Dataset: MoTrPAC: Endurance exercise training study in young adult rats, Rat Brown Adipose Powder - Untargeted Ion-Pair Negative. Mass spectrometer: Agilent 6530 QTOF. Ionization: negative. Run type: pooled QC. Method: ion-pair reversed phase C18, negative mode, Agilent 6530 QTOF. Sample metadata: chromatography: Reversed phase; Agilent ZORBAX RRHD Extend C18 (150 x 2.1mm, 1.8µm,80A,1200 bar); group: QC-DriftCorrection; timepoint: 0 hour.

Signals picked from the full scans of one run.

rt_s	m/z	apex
875	1160.909	3.6e3
875	603.288	2.5e3
875	974.259	2.2e3
875	938.160	2.1e3
876	821.009	9.9e3
876	905.984	7.9e3
876	990.963	5.5e3
876	1075.941	4.4e3
876	592.306	2.6e3
877	505.329	8.5e3
877	808.571	7.6e3
877	227.194	6.7e3
877	518.252	5.1e3
877	543.351	4.9e3
877	1155.155	3.7e3
877	527.309	2.7e3
877	688.203	2.7e3
878	900.232	9.0e3
878	745.444	6.7e3
878	567.088	5.3e3
878	323.159	5.0e3
878	816.259	4.2e3
878	844.923	4.1e3
878	754.500	4.1e3
878	737.036	3.1e3
878	374.153	3.1e3
878	1064.429	2.7e3
878	991.979	2.2e3
879	646.310	9.0e3
879	557.411	7.8e3
879	985.207	7.2e3
879	570.310	2.9e3
879	612.365	2.1e3
880	685.412	4.0e3
880	1038.397	3.3e3
880	954.425	2.8e3
880	569.259	2.3e3
880	611.298	2.2e3
881	506.189	6.1e3
881	824.530	6.1e3
881	680.248	5.9e3
881	731.286	5.5e3
881	1000.278	5.2e3
881	489.350	5.1e3
881	568.085	2.9e3
881	1020.307	2.7e3
881	546.285	2.2e3
881	929.420	2.1e3
881	1187.998	2.1e3
882	393.160	9.8e3
882	1070.181	5.1e3
882	603.289	4.1e3
882	1075.959	3.4e3
882	498.251	3.2e3
882	979.457	2.9e3
882	752.473	2.8e3
882	730.601	2.8e3
882	986.209	2.7e3
882	600.319	2.2e3
883	397.216	1.1e4
883	529.276	9.4e3
883	643.273	5.7e3
883	555.282	4.8e3
883	287.215	4.8e3
884	520.254	5.6e3
884	526.301	5.3e3
884	953.421	5.2e3
884	474.252	3.3e3
884	475.330	3.0e3
884	495.127	2.8e3
887	522.304	1.0e4
887	486.876	5.6e3
887	401.899	5.6e3
887	656.832	5.5e3
887	736.058	3.9e3
887	826.787	3.3e3
887	561.358	3.2e3
887	996.740	2.8e3
888	557.428	8.2e3
888	253.218	3.3e3
888	434.238	3.0e3
888	316.921	2.9e3
888	896.343	2.5e3
888	685.322	2.5e3
888	829.296	2.3e3
888	546.299	2.3e3
889	609.256	7.1e3
889	835.050	5.4e3
889	489.366	3.7e3
889	920.026	3.2e3
889	554.302	2.7e3
889	751.382	2.6e3
889	570.330	2.4e3
889	1005.007	2.4e3
890	665.094	9.6e3
890	323.189	9.0e3
890	328.193	7.7e3
890	410.236	7.5e3
890	750.072	6.9e3
890	531.274	6.8e3
